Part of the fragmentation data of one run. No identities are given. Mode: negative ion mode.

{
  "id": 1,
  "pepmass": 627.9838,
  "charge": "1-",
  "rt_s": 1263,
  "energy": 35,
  "peaks": [[229.2028, 6], [339.1936, 4], [436.8381, 100]]
}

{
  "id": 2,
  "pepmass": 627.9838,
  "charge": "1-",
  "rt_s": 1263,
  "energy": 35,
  "peaks": [[246.2262, 5], [400.2215, 8], [435.9558, 100], [507.8710, 15], [516.0186, 9], [535.9627, 9], [591.6694, 8]]
}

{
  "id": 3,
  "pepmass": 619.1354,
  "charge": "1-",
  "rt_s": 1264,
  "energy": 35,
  "peaks": [[359.0449, 5], [411.1229, 8], [427.1472, 42], [429.2131, 100], [438.8331, 4], [440.9977, 5], [457.2512, 10], [507.1225, 4], [515.2195, 5], [543.2339, 33], [569.3449, 9], [574.8226, 6], [587.2383, 70], [601.2582, 7]]
}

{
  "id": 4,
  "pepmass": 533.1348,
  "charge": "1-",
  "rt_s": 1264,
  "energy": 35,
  "peaks": [[191.0854, 11], [339.2225, 19], [340.8447, 100], [352.1294, 22], [359.1105, 20], [361.2031, 62], [384.1221, 19], [426.9945, 23], [429.2129, 80], [443.0610, 15], [471.1393, 14], [486.8751, 86], [489.1580, 19], [503.1009, 47], [516.1027, 45]]
}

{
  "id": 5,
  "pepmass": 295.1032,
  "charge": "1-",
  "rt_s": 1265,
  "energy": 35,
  "peaks": [[88.9843, 4], [101.0504, 8], [112.9655, 5], [114.9880, 18], [118.9994, 8], [132.9800, 100], [175.1252, 4]]
}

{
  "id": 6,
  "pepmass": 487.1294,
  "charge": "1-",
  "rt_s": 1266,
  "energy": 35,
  "peaks": [[148.9523, 9], [160.9847, 7], [175.1445, 9], [190.9949, 8], [286.0847, 6], [295.2499, 90], [318.8041, 5], [331.1037, 7], [352.8091, 18], [354.9107, 14], [357.1275, 28], [371.0308, 7], [380.9483, 7], [383.1994, 17], [391.8038, 13], [397.1566, 11], [424.8391, 32], [440.8907, 18], [468.9386, 100]]
}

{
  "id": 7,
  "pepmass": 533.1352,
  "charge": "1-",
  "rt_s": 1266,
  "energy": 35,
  "peaks": [[173.2024, 16], [191.1678, 71], [213.9073, 18], [236.8273, 19], [340.6964, 37], [351.1757, 12], [383.8052, 14], [403.2407, 7], [403.9325, 26], [443.3890, 13], [448.1376, 15], [473.0982, 24], [489.2125, 100], [495.4590, 16], [496.9428, 43], [515.3441, 22]]
}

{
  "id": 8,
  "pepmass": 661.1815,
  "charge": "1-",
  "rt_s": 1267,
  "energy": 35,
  "peaks": [[471.2637, 88], [481.1349, 4], [495.2477, 5], [513.3134, 17], [535.2880, 5], [567.2468, 13], [585.2974, 54], [601.3565, 7], [629.2807, 100], [643.1821, 23]]
}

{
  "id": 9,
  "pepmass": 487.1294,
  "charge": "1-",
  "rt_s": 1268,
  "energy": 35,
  "peaks": [[175.0137, 8], [191.1702, 6], [220.8800, 4], [268.2457, 9], [295.2255, 100], [297.8538, 6], [305.2232, 8], [327.1451, 4], [329.8112, 6], [330.9173, 13], [341.1528, 6], [342.8951, 10], [353.2277, 23], [383.0326, 20], [389.3341, 12], [396.8949, 15], [398.3539, 9], [411.0705, 12], [424.9982, 36], [441.1048, 35], [469.1465, 66]]
}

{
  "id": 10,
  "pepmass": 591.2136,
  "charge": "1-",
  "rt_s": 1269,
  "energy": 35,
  "peaks": [[295.2381, 100], [573.0211, 5]]
}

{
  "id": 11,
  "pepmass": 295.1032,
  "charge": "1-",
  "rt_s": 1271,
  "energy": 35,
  "peaks": [[89.0190, 5], [101.0887, 14], [102.0352, 5], [112.9674, 4], [115.0869, 7], [115.9633, 13], [119.0303, 9], [133.0235, 100], [134.0333, 64], [143.1569, 5], [176.0302, 5], [225.0200, 4], [227.1628, 6]]
}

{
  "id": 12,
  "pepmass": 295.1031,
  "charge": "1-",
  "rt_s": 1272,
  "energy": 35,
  "peaks": [[89.0135, 8], [101.0685, 10], [112.9628, 5], [113.9777, 6], [114.9165, 12], [115.9948, 15], [119.0138, 6], [132.9708, 100], [134.0695, 68], [233.9038, 5]]
}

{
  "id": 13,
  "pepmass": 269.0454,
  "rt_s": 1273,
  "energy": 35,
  "peaks": [[133.1039, 5], [149.0488, 29], [150.9258, 10], [158.8651, 6], [167.0775, 4], [181.1530, 9], [183.0557, 6], [197.0938, 8], [201.1052, 16], [208.9125, 4], [223.1353, 76], [224.0976, 10], [225.1419, 100], [226.1559, 6], [227.1035, 14], [251.0923, 8], [269.0481, 71]]
}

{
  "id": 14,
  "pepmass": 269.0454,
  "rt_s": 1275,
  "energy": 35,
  "peaks": [[132.9045, 5], [149.0057, 22], [151.0123, 13], [167.1249, 11], [181.1317, 4], [183.1022, 11], [185.1174, 5], [197.0418, 8], [201.0454, 27], [209.1930, 7], [223.1009, 63], [224.0587, 8], [225.0406, 100], [226.0753, 7], [227.1028, 13], [241.0769, 7], [250.9570, 8], [269.0447, 52]]
}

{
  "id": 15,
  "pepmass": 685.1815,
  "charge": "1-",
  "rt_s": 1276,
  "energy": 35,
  "peaks": [[217.0783, 5], [303.2492, 6], [304.3412, 4], [321.0118, 5], [321.9708, 5], [345.2789, 6], [521.1668, 10], [522.1859, 11], [539.4609, 6], [581.1933, 8], [582.1832, 14], [626.2277, 18], [667.2933, 46], [668.1863, 100]]
}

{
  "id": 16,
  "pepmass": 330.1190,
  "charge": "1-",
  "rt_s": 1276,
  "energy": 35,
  "peaks": [[312.1377, 100]]
}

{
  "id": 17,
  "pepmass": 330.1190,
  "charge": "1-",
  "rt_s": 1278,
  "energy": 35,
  "peaks": [[312.0824, 100]]
}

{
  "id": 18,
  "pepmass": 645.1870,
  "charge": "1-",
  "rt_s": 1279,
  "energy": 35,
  "peaks": [[375.2053, 4], [381.0522, 5], [421.1078, 5], [434.9515, 5], [453.1506, 12], [513.2217, 36], [567.2184, 28], [585.2330, 100], [603.2552, 6]]
}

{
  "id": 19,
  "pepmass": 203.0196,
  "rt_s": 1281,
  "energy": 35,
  "peaks": [[68.9989, 44], [72.8944, 8], [78.9977, 5], [86.9390, 13], [96.9485, 100], [99.0249, 5], [110.8938, 5], [112.9855, 6], [114.8764, 43], [117.0473, 6], [122.8931, 5], [129.0038, 16], [140.9850, 74], [156.1181, 31], [157.1057, 5], [157.9583, 8], [158.9644, 25], [185.0227, 26]]
}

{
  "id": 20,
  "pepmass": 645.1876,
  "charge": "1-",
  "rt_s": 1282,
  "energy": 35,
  "peaks": [[453.1298, 10], [513.1807, 60], [567.1944, 29], [585.2679, 100], [603.2357, 5]]
}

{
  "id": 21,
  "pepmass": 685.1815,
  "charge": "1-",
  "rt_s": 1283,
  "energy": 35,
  "peaks": [[303.0790, 5], [321.1448, 4], [344.9863, 7], [363.1442, 5], [521.1030, 20], [539.1133, 5], [581.2899, 16], [625.1922, 16], [667.1048, 100]]
}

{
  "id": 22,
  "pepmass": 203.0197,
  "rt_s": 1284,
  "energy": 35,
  "peaks": [[68.9710, 40], [73.0367, 10], [78.9915, 4], [86.9380, 12], [97.0007, 89], [111.0067, 4], [112.9662, 6], [115.0191, 34], [117.0544, 6], [128.9280, 16], [140.9711, 100], [156.0255, 19], [157.1583, 6], [157.9602, 7], [159.0261, 28], [184.8727, 22]]
}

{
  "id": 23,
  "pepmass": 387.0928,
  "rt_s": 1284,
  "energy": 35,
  "peaks": [[153.0811, 15], [197.0943, 6], [225.0267, 20], [267.1033, 6], [341.0953, 100]]
}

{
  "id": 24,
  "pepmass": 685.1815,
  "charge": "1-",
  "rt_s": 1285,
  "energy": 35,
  "peaks": [[345.1548, 5], [521.2149, 8], [522.2853, 13], [539.2562, 7], [581.8164, 17], [626.1489, 11], [666.9865, 31], [668.2079, 100]]
}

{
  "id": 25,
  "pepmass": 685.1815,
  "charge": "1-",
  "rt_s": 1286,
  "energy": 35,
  "peaks": [[216.9510, 4], [303.0843, 6], [321.1324, 8], [345.1762, 5], [363.0120, 6], [521.0599, 25], [539.2272, 6], [581.2812, 16], [625.2295, 16], [667.2184, 100]]
}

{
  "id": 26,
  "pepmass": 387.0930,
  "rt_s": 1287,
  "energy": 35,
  "peaks": [[153.0167, 17], [197.0077, 10], [225.1082, 17], [267.1296, 7], [341.1082, 100]]
}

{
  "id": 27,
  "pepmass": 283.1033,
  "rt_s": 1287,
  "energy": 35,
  "peaks": [[103.0263, 4], [237.0438, 100], [265.1515, 5], [268.0036, 22]]
}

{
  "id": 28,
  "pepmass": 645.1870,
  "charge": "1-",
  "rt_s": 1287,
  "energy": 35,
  "peaks": [[264.8430, 7], [283.2534, 8], [317.1165, 7], [377.0803, 8], [379.0285, 16], [397.2110, 13], [415.1808, 24], [443.1359, 5], [485.0249, 5], [517.2137, 9], [529.4124, 6], [555.1846, 8], [568.8999, 5], [573.0876, 4], [587.2371, 93], [605.3306, 100], [615.1454, 60], [629.3062, 17]]
}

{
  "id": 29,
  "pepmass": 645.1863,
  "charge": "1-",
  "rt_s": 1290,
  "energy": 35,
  "peaks": [[265.0774, 31], [283.1414, 4], [360.1516, 4], [381.2509, 5], [397.0956, 18], [403.1189, 5], [415.2077, 32], [439.1221, 4], [457.4935, 5], [493.4149, 6], [512.8719, 11], [529.3174, 7], [554.9088, 18], [569.2452, 5], [573.2607, 6], [587.2340, 100], [605.2879, 87], [615.2972, 67], [629.0486, 14]]
}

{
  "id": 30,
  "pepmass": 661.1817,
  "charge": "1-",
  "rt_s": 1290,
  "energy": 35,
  "peaks": [[417.1849, 5], [429.2988, 4], [471.2117, 40], [472.1436, 70], [496.2728, 7], [508.0809, 5], [513.3690, 6], [514.2593, 10], [530.0811, 5], [540.0447, 11], [568.3926, 10], [570.2381, 9], [585.0976, 12], [586.3656, 34], [601.4429, 10], [602.3204, 12], [617.2509, 5], [618.5319, 7], [620.2541, 16], [629.2453, 33], [630.2673, 100], [643.9931, 48]]
}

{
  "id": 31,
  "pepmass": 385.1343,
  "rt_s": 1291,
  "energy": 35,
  "peaks": [[294.9689, 7], [339.2003, 100]]
}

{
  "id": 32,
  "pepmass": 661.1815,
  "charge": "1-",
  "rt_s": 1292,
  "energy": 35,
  "peaks": [[205.0780, 5], [429.9329, 5], [454.0866, 26], [471.2250, 28], [472.1978, 70], [495.1946, 6], [513.2809, 6], [514.4899, 8], [515.2547, 4], [530.7436, 5], [540.1780, 8], [568.2868, 11], [585.8885, 66], [586.5987, 5], [588.3115, 4], [601.2593, 11], [601.9960, 5], [629.2241, 33], [630.2138, 100], [644.0640, 33]]
}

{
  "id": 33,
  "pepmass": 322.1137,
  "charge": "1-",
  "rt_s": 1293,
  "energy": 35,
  "peaks": [[100.0011, 5], [101.1344, 5], [112.9898, 4], [142.0186, 49], [159.9908, 100], [160.8490, 4], [202.2000, 9], [214.1237, 8], [237.8749, 5], [262.1309, 76], [276.0248, 13], [277.9922, 7], [280.2553, 6], [303.8685, 22]]
}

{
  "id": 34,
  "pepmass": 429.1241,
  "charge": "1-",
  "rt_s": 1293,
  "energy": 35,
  "peaks": [[383.0519, 100]]
}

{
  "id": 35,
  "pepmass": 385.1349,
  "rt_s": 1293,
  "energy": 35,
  "peaks": [[223.0417, 5], [295.0353, 7], [339.2026, 100], [355.0051, 4]]
}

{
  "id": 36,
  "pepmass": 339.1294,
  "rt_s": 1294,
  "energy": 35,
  "peaks": [[161.0351, 8], [207.0684, 100], [278.9449, 7], [292.9277, 17]]
}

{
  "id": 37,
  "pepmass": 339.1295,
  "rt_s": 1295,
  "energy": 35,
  "peaks": [[161.0035, 8], [207.0810, 100], [279.1997, 8], [293.1177, 21]]
}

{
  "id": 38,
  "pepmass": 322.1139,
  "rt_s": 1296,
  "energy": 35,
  "peaks": [[100.0001, 7], [131.1104, 4], [142.0614, 24], [159.9790, 100], [233.9883, 12], [262.2631, 36], [276.0146, 13], [277.9500, 18], [303.9321, 11]]
}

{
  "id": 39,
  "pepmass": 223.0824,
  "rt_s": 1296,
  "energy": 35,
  "peaks": [[136.9330, 100], [163.0755, 68], [177.0719, 6], [205.0095, 4]]
}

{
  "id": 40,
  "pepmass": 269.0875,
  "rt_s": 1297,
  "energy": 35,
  "peaks": [[130.9239, 6], [149.0358, 37], [151.0102, 8], [167.0147, 100], [180.8498, 9], [182.9975, 10], [201.0765, 16], [223.0381, 64], [225.0994, 67], [226.2018, 6], [227.1031, 7], [241.0896, 5], [251.1212, 6]]
}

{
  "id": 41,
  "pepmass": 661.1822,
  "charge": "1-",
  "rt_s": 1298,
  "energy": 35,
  "peaks": [[411.1970, 4], [471.1764, 64], [513.1290, 19], [535.0220, 4], [567.1554, 16], [585.2525, 48], [601.1551, 12], [619.3214, 4], [629.2847, 100], [643.2558, 25]]
}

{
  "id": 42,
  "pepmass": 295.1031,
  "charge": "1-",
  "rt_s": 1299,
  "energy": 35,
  "peaks": [[88.9973, 16], [96.9608, 5], [100.9954, 26], [113.0490, 16], [115.0236, 22], [119.0013, 19], [127.9986, 6], [130.8432, 6], [133.0904, 100], [160.9341, 10], [178.8643, 5], [211.1177, 4], [221.1287, 6], [249.0122, 12], [251.0616, 27], [277.0196, 7]]
}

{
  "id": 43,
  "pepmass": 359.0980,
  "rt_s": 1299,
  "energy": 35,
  "peaks": [[119.1170, 38], [157.1182, 7], [169.0248, 5], [177.0273, 15], [178.9813, 27], [182.1000, 6], [189.1242, 6], [191.0708, 56], [192.0273, 15], [197.0323, 100], [228.8797, 7], [251.1451, 6], [272.9427, 20], [281.3120, 13], [283.1902, 8], [298.8107, 13], [312.8890, 27], [315.1068, 89], [323.1883, 7], [328.9661, 36], [331.1033, 6], [341.0193, 38]]
}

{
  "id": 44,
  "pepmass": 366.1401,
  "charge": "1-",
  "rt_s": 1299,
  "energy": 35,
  "peaks": [[110.9051, 9], [128.1024, 100], [164.8397, 22], [238.1295, 27], [246.0662, 46], [249.8979, 9], [260.1945, 12], [273.2049, 38], [275.0078, 23], [282.1786, 12], [293.8971, 9], [302.3182, 20], [304.0942, 27], [305.2657, 21], [306.2662, 8], [308.8650, 21], [319.8161, 16], [330.3443, 37], [348.3114, 23], [349.7776, 16], [352.2732, 14]]
}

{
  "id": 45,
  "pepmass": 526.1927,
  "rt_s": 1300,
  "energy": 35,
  "peaks": [[322.3531, 22], [334.1163, 56], [335.1705, 21], [343.7469, 28], [365.9272, 73], [375.2961, 28], [382.1656, 22], [384.0221, 17], [395.3447, 15], [397.0037, 100], [400.9457, 16], [406.2943, 49], [422.1257, 31], [428.3687, 36], [435.9537, 67], [442.9345, 17], [465.8127, 39], [480.1352, 56], [482.0328, 83], [502.7459, 14], [508.4557, 51], [509.2562, 17]]
}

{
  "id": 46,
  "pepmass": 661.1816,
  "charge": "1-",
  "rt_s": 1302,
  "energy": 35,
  "peaks": [[435.2423, 5], [453.2558, 10], [471.1274, 88], [513.2141, 15], [567.2899, 12], [585.2325, 45], [601.3071, 20], [619.3720, 8], [629.2689, 100], [643.3222, 30]]
}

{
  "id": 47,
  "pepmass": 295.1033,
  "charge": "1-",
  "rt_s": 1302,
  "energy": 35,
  "peaks": [[88.9866, 8], [100.9294, 19], [112.9925, 13], [115.0222, 23], [118.8398, 17], [128.1230, 4], [131.0159, 5], [133.0848, 100], [143.0865, 6], [231.1291, 4], [249.0790, 7], [251.0465, 45], [277.0078, 5]]
}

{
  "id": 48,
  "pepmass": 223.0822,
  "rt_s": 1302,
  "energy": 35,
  "peaks": [[134.9262, 5], [136.9928, 100], [163.0152, 81], [177.0591, 8], [179.0231, 5], [205.0602, 8]]
}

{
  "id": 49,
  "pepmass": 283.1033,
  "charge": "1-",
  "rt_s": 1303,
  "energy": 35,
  "peaks": [[154.9383, 4], [199.8157, 4], [210.9670, 4], [224.0847, 5], [229.2029, 5], [237.2954, 31], [238.1004, 100], [239.9754, 19], [256.0452, 15], [257.0762, 6], [265.7088, 8], [269.1113, 23]]
}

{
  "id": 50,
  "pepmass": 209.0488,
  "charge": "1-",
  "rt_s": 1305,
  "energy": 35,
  "peaks": [[74.9974, 12], [86.9561, 7], [121.0372, 11], [129.0503, 8], [136.9302, 100], [146.9980, 7], [159.0454, 5], [163.0517, 13], [191.0727, 35]]
}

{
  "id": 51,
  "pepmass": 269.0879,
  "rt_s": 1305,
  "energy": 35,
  "peaks": [[130.9854, 6], [132.8743, 5], [149.0314, 28], [151.0373, 6], [167.0276, 100], [183.0590, 6], [201.0809, 7], [223.0757, 41], [224.9005, 45], [226.1179, 4], [227.0713, 7], [251.1640, 10]]
}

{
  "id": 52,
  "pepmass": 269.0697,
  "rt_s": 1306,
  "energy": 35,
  "peaks": [[131.0125, 5], [148.9884, 33], [151.0267, 5], [167.0883, 100], [183.0416, 6], [201.1559, 5], [222.9872, 34], [225.0341, 35], [227.1125, 6], [251.0769, 9]]
}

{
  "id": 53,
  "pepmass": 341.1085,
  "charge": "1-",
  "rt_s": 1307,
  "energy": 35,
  "peaks": [[101.0083, 9], [112.8801, 21], [118.9451, 18], [142.9425, 12], [160.8012, 30], [178.8555, 100], [207.1454, 13], [208.1938, 8], [295.1993, 49], [297.0477, 4], [323.1607, 13]]
}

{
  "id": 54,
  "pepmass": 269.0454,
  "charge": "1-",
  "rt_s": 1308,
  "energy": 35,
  "peaks": [[131.0300, 6], [133.0334, 4], [148.9997, 30], [151.0292, 8], [167.0787, 100], [183.1137, 6], [197.2114, 5], [201.1015, 8], [223.0127, 40], [225.0425, 39], [227.0774, 10], [251.1418, 15]]
}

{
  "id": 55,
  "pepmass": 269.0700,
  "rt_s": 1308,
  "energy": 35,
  "peaks": [[148.9978, 36], [150.9638, 5], [167.0627, 100], [201.1310, 6], [222.9871, 36], [225.0804, 44], [251.2109, 6]]
}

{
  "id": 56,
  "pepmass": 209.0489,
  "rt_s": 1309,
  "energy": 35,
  "peaks": [[86.9974, 9], [121.1097, 8], [129.0045, 6], [136.9844, 100], [147.0326, 6], [163.0386, 11], [191.0361, 26]]
}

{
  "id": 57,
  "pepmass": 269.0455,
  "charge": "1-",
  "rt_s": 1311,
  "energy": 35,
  "peaks": [[131.0693, 4], [148.9968, 31], [150.9546, 8], [167.0630, 100], [182.9140, 5], [196.9331, 5], [201.0969, 10], [223.0969, 43], [224.0452, 5], [225.0279, 61], [226.1698, 5], [226.9449, 6], [251.0883, 10]]
}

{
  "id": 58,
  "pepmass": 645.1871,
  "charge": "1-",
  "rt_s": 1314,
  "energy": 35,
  "peaks": [[303.2157, 5], [307.0415, 6], [320.8857, 5], [435.0945, 5], [453.2007, 23], [511.0662, 5], [513.2357, 51], [525.1251, 5], [553.2672, 5], [567.2280, 43], [580.9084, 7], [585.2227, 100], [603.3436, 6]]
}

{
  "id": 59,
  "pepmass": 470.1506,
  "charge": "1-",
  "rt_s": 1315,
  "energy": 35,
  "peaks": [[341.1317, 100], [424.2278, 6], [426.0471, 5], [452.3219, 5]]
}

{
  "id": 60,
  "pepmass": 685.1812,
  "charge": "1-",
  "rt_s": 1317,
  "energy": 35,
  "peaks": [[303.0636, 4], [321.0229, 5], [345.1623, 7], [363.1395, 5], [521.1714, 22], [539.1807, 7], [581.1313, 21], [625.1719, 16], [667.1849, 100]]
}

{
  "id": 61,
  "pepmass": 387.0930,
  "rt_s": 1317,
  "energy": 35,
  "peaks": [[153.0576, 28], [197.0848, 15], [225.0819, 30], [267.0297, 14], [341.1277, 100]]
}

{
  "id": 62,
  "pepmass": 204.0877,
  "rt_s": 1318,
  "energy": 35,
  "peaks": [[140.0657, 7], [158.0896, 53], [162.0398, 6], [168.0149, 5], [186.0285, 100]]
}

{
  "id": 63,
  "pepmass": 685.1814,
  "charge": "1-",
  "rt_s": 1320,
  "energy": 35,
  "peaks": [[303.0659, 6], [363.1741, 4], [521.1835, 17], [539.1343, 10], [581.0823, 15], [625.1985, 18], [667.1490, 100]]
}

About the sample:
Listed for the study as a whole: Petroselinum crispum, blank sample
Acquired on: LTQ-FT (Thermo Fisher Scientific)
Sample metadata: tissue: shoot; treatment: greenhouse grown; organism: Petroselinum crispum; cultivar: Paramount
Study: LC-MS analysis of parsley
